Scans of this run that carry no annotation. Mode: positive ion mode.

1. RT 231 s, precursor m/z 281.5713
[123.1167:21]
[140.1410:11]
[145.0502:33]
[159.0531:8]
[192.0738:9]
[202.1080:100]
[227.0845:7]
[227.1414:11]
[228.0857:10]
[239.0568:8]
[251.0715:18]
[252.0748:18]
[253.0722:8]
[268.0751:13]

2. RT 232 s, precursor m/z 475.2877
[185.0975:3]
[261.1347:11]
[262.1296:3]
[275.1106:81]
[276.1112:15]
[285.1323:3]
[356.2176:3]
[400.2767:4]
[417.2816:4]
[457.2763:59]
[458.2777:15]
[459.2812:3]
[473.2685:4]
[475.2861:100]

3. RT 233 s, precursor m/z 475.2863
[185.1007:3]
[261.1270:12]
[263.1381:3]
[275.1095:89]
[276.1106:8]
[385.1877:3]
[399.2768:6]
[417.2922:4]
[421.1610:3]
[457.2737:54]
[458.2845:12]
[459.2896:4]
[473.2712:3]
[475.2868:100]

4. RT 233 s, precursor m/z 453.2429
[95.0639:8]
[151.0991:11]
[183.1767:14]
[192.0292:12]
[210.1520:7]
[229.0048:8]
[235.1159:11]
[239.1013:8]
[248.0834:8]
[257.1044:9]
[365.1771:10]
[377.2696:7]
[435.2269:7]
[453.2444:100]

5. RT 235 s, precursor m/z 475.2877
[147.1210:2]
[257.1140:2]
[261.1303:13]
[262.1383:2]
[275.1105:66]
[276.1124:6]
[277.1153:2]
[287.1799:2]
[331.2166:2]
[439.2624:2]
[457.2759:48]
[458.2779:8]
[473.2480:2]
[475.2882:100]

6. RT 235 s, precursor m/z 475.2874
[217.1052:3]
[261.1311:3]
[275.1095:96]
[276.1132:10]
[277.1146:2]
[399.2673:5]
[417.2774:5]
[439.2660:21]
[440.2710:6]
[457.2758:69]
[458.2779:14]
[459.2795:2]
[475.2866:100]

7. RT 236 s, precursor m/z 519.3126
[128.1071:3]
[152.0497:4]
[219.0294:4]
[253.1497:8]
[305.1539:11]
[319.1362:67]
[320.1375:18]
[341.0433:4]
[367.2189:4]
[409.1798:5]
[501.3031:44]
[502.3112:9]
[517.3073:6]
[519.3103:100]

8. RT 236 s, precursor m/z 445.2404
[116.0773:4]
[116.1096:4]
[123.1161:3]
[169.0770:4]
[202.1126:4]
[224.0921:4]
[231.0832:45]
[232.0881:5]
[245.1317:4]
[256.0951:3]
[279.0773:4]
[387.2410:6]
[427.2249:16]
[445.2408:100]

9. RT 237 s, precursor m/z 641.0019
[198.1321:7]
[291.1113:8]
[313.1615:7]
[381.1759:7]
[405.1887:7]
[451.1170:9]
[518.0123:8]
[540.0267:7]
[582.0248:7]
[602.0253:100]
[603.0264:22]
[622.0339:7]
[623.2463:9]
[637.9805:10]

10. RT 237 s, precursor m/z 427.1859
[123.1179:9]
[145.0469:12]
[166.0552:11]
[178.0489:38]
[179.0515:8]
[192.0642:28]
[202.1064:56]
[228.1410:8]
[234.1127:100]
[235.1179:22]
[245.1568:11]
[250.1067:8]
[266.0807:90]
[267.0839:19]

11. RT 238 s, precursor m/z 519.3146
[102.0931:3]
[155.1121:2]
[261.1330:2]
[305.1540:4]
[306.1574:2]
[319.1349:68]
[320.1358:10]
[359.2236:2]
[461.3023:6]
[462.3008:2]
[483.2854:3]
[501.3015:40]
[502.3067:10]
[519.3136:100]

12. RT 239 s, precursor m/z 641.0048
[170.0890:13]
[213.1239:30]
[228.0936:13]
[235.1059:12]
[266.0802:19]
[267.0850:13]
[302.0659:14]
[407.1615:14]
[540.0057:24]
[562.0035:13]
[602.0172:100]
[603.0045:16]
[622.0371:26]
[640.9982:15]

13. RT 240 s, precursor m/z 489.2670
[165.0206:10]
[204.0707:5]
[217.1067:6]
[275.0796:9]
[275.1104:95]
[276.0798:5]
[276.1117:9]
[383.1009:5]
[415.1983:7]
[431.2649:8]
[461.1149:6]
[471.2597:20]
[472.2625:7]
[489.2679:100]

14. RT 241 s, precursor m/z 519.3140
[261.1209:4]
[262.1389:3]
[305.1528:3]
[319.1363:86]
[320.1365:11]
[425.2874:2]
[461.3046:5]
[462.3177:3]
[483.2894:9]
[484.2924:3]
[501.2304:3]
[501.3029:37]
[502.3013:13]
[519.3121:100]

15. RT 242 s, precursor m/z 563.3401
[175.0177:1]
[177.0991:2]
[305.1527:2]
[363.1604:44]
[364.1689:6]
[365.1698:2]
[375.0688:1]
[505.3278:3]
[527.3182:15]
[528.3138:2]
[545.2600:3]
[545.3289:36]
[546.3344:10]
[563.3387:100]

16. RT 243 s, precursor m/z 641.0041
[120.0851:16]
[213.1205:24]
[235.1042:15]
[403.1828:16]
[546.2167:45]
[582.0106:18]
[602.0240:100]
[603.0348:50]
[622.0300:53]
[623.0311:22]
[637.4023:15]
[638.1587:19]
[638.4092:17]
[641.0046:35]

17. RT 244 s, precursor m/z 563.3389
[231.0759:4]
[290.1363:4]
[293.1082:4]
[299.0789:4]
[337.2133:4]
[349.1833:4]
[363.1594:41]
[364.1711:11]
[505.3411:4]
[527.3142:7]
[528.3369:4]
[545.3325:31]
[546.3410:16]
[563.3376:100]

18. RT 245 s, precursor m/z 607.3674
[349.1843:3]
[407.1916:22]
[408.1955:5]
[423.2095:2]
[515.2849:2]
[549.3594:2]
[571.3374:11]
[572.3022:2]
[572.3494:1]
[589.3531:26]
[590.3583:9]
[591.3677:2]
[605.3679:2]
[607.3643:100]

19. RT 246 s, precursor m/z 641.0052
[346.0675:7]
[435.6860:6]
[455.9839:14]
[511.2279:6]
[582.0197:8]
[602.0189:100]
[602.9777:10]
[603.0261:22]
[604.0384:8]
[622.0344:19]
[637.4122:46]
[638.4136:43]
[639.4167:21]
[641.0050:9]

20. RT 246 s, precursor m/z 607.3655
[136.0758:2]
[159.0679:3]
[357.2037:2]
[407.1851:21]
[408.1864:2]
[531.3624:3]
[549.3643:3]
[568.3738:2]
[571.3404:5]
[572.3348:2]
[589.3557:17]
[590.3602:10]
[591.3655:3]
[607.3670:100]

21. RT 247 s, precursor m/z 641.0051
[120.0794:6]
[160.0665:7]
[214.1275:6]
[331.0771:6]
[475.0632:6]
[518.0013:10]
[520.0884:8]
[562.0050:6]
[602.0277:100]
[603.0341:14]
[622.0236:13]
[637.4076:18]
[638.4157:18]
[640.9969:12]

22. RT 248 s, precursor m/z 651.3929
[234.1120:2]
[268.0979:10]
[269.0682:1]
[269.0948:2]
[296.0864:3]
[396.0490:2]
[451.2165:14]
[593.3916:3]
[615.3793:4]
[622.0264:2]
[633.3796:21]
[634.3824:8]
[635.3807:2]
[651.3904:100]

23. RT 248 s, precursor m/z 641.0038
[136.0787:10]
[161.1307:12]
[285.1411:9]
[293.2064:14]
[303.0459:9]
[485.1353:9]
[511.2408:16]
[582.0157:13]
[602.0275:100]
[602.9974:21]
[622.0384:15]
[638.4110:11]
[639.1722:9]
[641.0076:25]

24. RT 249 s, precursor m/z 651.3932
[134.0981:4]
[197.0801:4]
[235.1131:5]
[263.0345:4]
[268.0869:6]
[327.0652:5]
[365.1860:4]
[451.2115:21]
[593.3834:4]
[615.3557:6]
[633.3826:27]
[634.3809:14]
[649.3788:5]
[651.3920:100]

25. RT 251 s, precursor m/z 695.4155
[136.0779:5]
[178.0553:5]
[214.0754:5]
[215.1504:5]
[239.1372:5]
[297.0341:5]
[313.1927:5]
[387.0280:5]
[495.2479:7]
[622.0411:8]
[625.3102:5]
[657.9528:6]
[677.3989:17]
[695.4182:100]

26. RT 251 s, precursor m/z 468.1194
[213.0587:6]
[213.1252:7]
[218.1222:5]
[286.8674:5]
[291.1049:5]
[303.0730:6]
[315.0719:7]
[332.0555:9]
[338.2131:5]
[359.0667:33]
[442.1216:6]
[450.1017:22]
[452.1140:6]
[468.1161:100]

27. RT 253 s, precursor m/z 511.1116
[137.0224:11]
[166.0491:22]
[252.0246:12]
[282.0706:11]
[318.0662:9]
[346.0676:100]
[347.0683:26]
[348.0854:9]
[361.0713:9]
[466.0908:8]
[476.0710:10]
[493.0993:20]
[494.0979:19]
[511.1108:71]

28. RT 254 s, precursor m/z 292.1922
[95.0307:9]
[102.0931:10]
[110.0931:7]
[123.1192:29]
[128.1086:14]
[143.0958:9]
[145.0490:29]
[159.0704:8]
[202.1087:100]
[203.1141:13]
[216.1216:27]
[228.1182:7]
[245.1471:15]
[249.1829:7]

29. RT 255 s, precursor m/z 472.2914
[101.0271:14]
[123.1194:8]
[145.0499:14]
[159.0631:29]
[201.1133:19]
[202.1099:13]
[216.1230:100]
[217.1255:28]
[242.1395:9]
[258.1723:94]
[259.1705:25]
[275.1095:32]
[457.2771:20]
[472.2954:11]

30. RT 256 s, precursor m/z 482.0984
[106.0381:6]
[140.1462:6]
[188.0698:6]
[201.0971:5]
[214.0752:6]
[214.1315:6]
[247.0825:6]
[366.0618:7]
[378.0477:6]
[398.3218:7]
[436.0909:19]
[464.0844:100]
[464.3202:6]
[465.0907:57]

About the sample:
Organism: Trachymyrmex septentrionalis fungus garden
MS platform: maXis
Material: fungus garden
Method: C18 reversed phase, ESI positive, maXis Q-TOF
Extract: dichloromethane:methanol 2:1
Title: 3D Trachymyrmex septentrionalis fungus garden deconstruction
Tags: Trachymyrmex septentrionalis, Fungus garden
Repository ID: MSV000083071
